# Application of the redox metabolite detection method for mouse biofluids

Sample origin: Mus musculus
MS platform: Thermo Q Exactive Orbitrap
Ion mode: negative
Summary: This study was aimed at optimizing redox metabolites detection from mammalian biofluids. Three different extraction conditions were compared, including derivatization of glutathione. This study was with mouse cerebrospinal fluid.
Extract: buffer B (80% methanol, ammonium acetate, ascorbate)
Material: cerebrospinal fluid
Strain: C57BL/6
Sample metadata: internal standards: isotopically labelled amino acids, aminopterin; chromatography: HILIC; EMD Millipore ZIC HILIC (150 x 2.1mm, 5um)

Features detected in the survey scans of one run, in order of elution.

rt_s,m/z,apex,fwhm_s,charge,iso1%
635,198.005,1.0e5,56,-,-
635,112.004,9.9e4,15,-,-
635,208.935,7.4e4,75,-,-
635,140.012,7.2e4,15,-,-
635,186.004,5.6e4,15,-,-
635,158.010,5.3e4,20,-,-
635,170.994,4.7e4,15,-,-
635,260.960,3.9e4,19,-,-
635,276.932,3.7e4,14,-,-
635,272.041,3.5e4,15,-,-
635,172.025,3.3e4,24,-,-
635,163.025,3.3e4,55,-,-
635,343.031,2.9e4,17,-,-
635,170.997,2.8e4,45,-,-
635,136.863,2.8e4,9,-,-
635,159.066,2.8e4,83,-,-
635,124.988,2.8e4,9,-,-
635,364.991,2.7e4,28,-,-
635,308.063,2.5e4,22,-,-
635,386.973,2.2e4,6,-,-
635,288.950,2.1e4,15,-,-
636,286.912,3.2e4,19,-,-
636,330.047,2.4e4,14,-,-
637,235.954,3.7e4,14,-,-
637,236.988,2.9e4,15,-,-
637,313.004,2.9e4,19,-,-
637,245.030,2.5e4,7,-,-
637,196.011,2.2e4,51,-,-
639,115.004,1.1e5,9,-,-
639,96.978,9.4e4,18,-,-
639,168.976,8.9e4,15,-,-
639,333.059,8.9e4,12,-,-
639,220.147,3.7e4,12,-,-
639,134.047,3.2e4,15,-,-
639,121.041,3.0e4,48,-,-
641,244.046,4.8e4,13,-,-
641,321.047,2.9e4,11,-,-
641,353.201,2.2e4,8,-,-
644,110.025,1.6e5,103,-,-
644,279.053,1.2e5,4,-,-
644,106.023,7.3e4,37,-,-
644,146.994,6.1e4,13,-,-
644,247.046,4.2e4,7,-,-
644,127.004,4.2e4,37,-,-
644,334.992,3.3e4,3,-,-
644,111.045,2.8e4,18,-,-
644,316.981,2.7e4,4,-,-
644,199.098,2.5e4,37,-,-
644,290.052,2.4e4,15,-,-
644,337.078,2.2e4,12,-,-
646,177.004,1.6e5,26,-,-
646,450.972,4.9e4,10,-,-
646,291.036,3.2e4,39,-,-
646,268.989,2.7e4,9,-,-
646,125.024,2.6e4,50,-,-
646,358.956,2.5e4,9,-,-
646,305.212,2.2e4,19,-,-
648,407.008,6.5e4,18,1,27
648,348.956,5.9e4,25,-,-
648,262.972,4.2e4,31,-,-
648,93.019,3.9e4,13,-,-
648,363.002,3.5e4,7,-,-
648,283.030,2.8e4,24,-,-
648,244.971,2.8e4,21,-,-
648,178.096,2.2e4,15,-,-
649,428.990,5.5e4,14,-,-
650,392.016,2.2e5,12,-,-
650,135.037,1.0e5,11,-,-
650,321.028,9.4e4,9,-,-
650,135.022,5.5e4,15,-,-
650,426.937,4.1e4,4,-,-
650,72.993,4.1e4,66,-,-
650,224.083,3.5e4,35,-,-
650,201.002,3.0e4,22,-,-
650,320.031,2.8e4,5,-,-
650,396.972,2.6e4,16,-,-
650,572.978,2.3e4,4,-,-
651,474.964,7.1e4,17,-,-
651,458.988,5.0e4,15,-,-
651,374.037,4.4e4,15,-,-
651,689.007,2.4e4,12,-,-
651,379.033,2.3e4,9,-,-
652,101.061,1.8e5,364,-,-
652,95.980,1.5e5,164,-,-
652,87.045,1.4e5,197,-,-
652,161.046,9.2e4,26,-,-
652,456.993,6.6e4,10,-,-
652,326.974,5.7e4,13,-,-
652,201.038,4.8e4,20,-,-
652,407.028,3.7e4,11,-,-
652,119.050,3.3e4,90,-,-
652,172.986,2.6e4,22,-,-
652,141.019,2.2e4,13,-,-
652,235.014,2.1e4,14,-,-
654,452.983,5.5e4,11,-,-
654,326.961,4.0e4,19,-,-
655,310.989,2.3e5,19,-,-
655,480.983,1.3e5,18,1,16
655,228.984,8.2e4,21,1,14
655,415.037,6.5e4,11,-,-
655,284.954,5.5e4,37,-,-
655,437.006,4.3e4,14,1,31
655,179.989,2.8e4,31,-,-
655,155.071,2.7e4,11,-,-
656,279.053,6.3e4,8,-,-
657,153.997,2.0e5,295,-,-
657,392.028,1.8e5,9,1,13
657,135.035,1.7e5,20,-,-
657,350.042,1.2e5,11,-,-
657,239.004,1.1e5,26,-,-
657,88.988,1.0e5,22,-,-
657,395.064,7.2e4,14,-,-
657,309.992,5.1e4,20,-,-
657,391.032,4.8e4,10,-,-
657,244.962,4.8e4,16,-,-
657,320.063,4.5e4,9,-,-
657,250.979,4.4e4,26,-,-
657,237.995,4.3e4,14,-,-
657,473.170,4.1e4,13,-,-
657,602.988,3.8e4,13,-,-
657,428.007,3.6e4,13,-,-
657,118.015,3.2e4,13,-,-
657,116.983,3.1e4,26,-,-
657,704.973,2.9e4,13,-,-
657,449.988,2.7e4,12,-,-
657,533.206,2.5e4,14,-,-
657,238.007,2.3e4,24,-,-
657,194.997,2.3e4,18,-,-
657,153.031,2.2e4,11,-,-
657,397.964,2.1e4,4,-,-
658,406.024,4.0e4,10,-,-
659,388.966,9.7e4,21,-,-
659,88.004,9.5e4,197,-,-
659,132.030,5.3e4,13,-,-
659,74.025,2.6e4,31,-,-
659,165.997,2.5e4,28,-,-
661,128.035,2.0e5,33,-,-
661,112.988,1.0e5,15,-,-
661,198.002,9.3e4,13,-,-
661,78.959,5.0e4,44,-,-
661,135.038,4.3e4,20,-,-
661,134.047,4.0e4,35,-,-
661,502.965,2.8e4,12,-,-
661,149.097,2.5e4,74,-,-
661,127.040,2.5e4,18,-,-
661,387.970,2.5e4,20,-,-
661,135.945,2.4e4,28,-,-
661,216.000,2.2e4,11,-,-
663,268.977,4.9e4,39,-,-
663,152.983,4.4e4,15,-,-
663,488.110,3.9e4,13,-,-
663,174.947,2.9e4,37,-,-
663,219.015,2.8e4,15,-,-
663,107.050,2.5e4,105,-,-
663,243.015,2.3e4,22,-,-
664,356.943,3.6e4,25,-,-
665,406.903,5.3e4,15,1,25
665,361.042,3.7e4,11,-,-
665,340.204,3.6e4,17,-,-
665,247.046,3.2e4,12,-,-
665,142.015,3.0e4,35,-,-
665,93.019,2.9e4,13,-,-
665,334.042,2.9e4,7,-,-
665,316.981,2.9e4,8,-,-
665,318.047,2.7e4,6,-,-
665,397.965,2.7e4,7,-,-
665,334.992,2.7e4,7,-,-
665,370.938,2.5e4,25,-,-
665,499.150,2.3e4,11,-,-
668,96.978,9.6e4,26,-,-
668,199.025,6.0e4,42,-,-
668,455.095,4.4e4,8,-,-
668,170.997,3.3e4,11,-,-
668,231.941,3.1e4,13,-,-
668,485.134,2.2e4,9,-,-
669,303.084,3.4e4,12,-,-
670,118.999,1.5e5,9,-,-
670,208.935,5.6e4,35,-,-
670,166.023,3.2e4,13,-,-
670,178.096,2.2e4,9,-,-
671,289.116,3.0e4,8,-,-
671,310.902,2.5e4,36,-,-
672,257.982,5.5e4,12,-,-
672,137.036,3.2e4,9,-,-
672,416.948,2.2e4,11,-,-
674,232.925,1.5e5,36,-,-
674,174.955,6.7e4,39,-,-
674,290.971,6.3e4,42,-,-
674,313.931,5.9e4,20,-,-
674,350.926,3.6e4,37,-,-
674,158.944,3.0e4,37,-,-
674,169.124,2.6e4,18,-,-
674,199.098,2.5e4,28,-,-
674,125.900,2.4e4,22,-,-
674,169.098,2.4e4,31,-,-
674,308.969,2.4e4,32,-,-
674,124.988,2.3e4,31,-,-
676,290.052,3.5e4,16,-,-
676,241.012,3.1e4,13,-,-
676,259.022,3.1e4,14,-,-
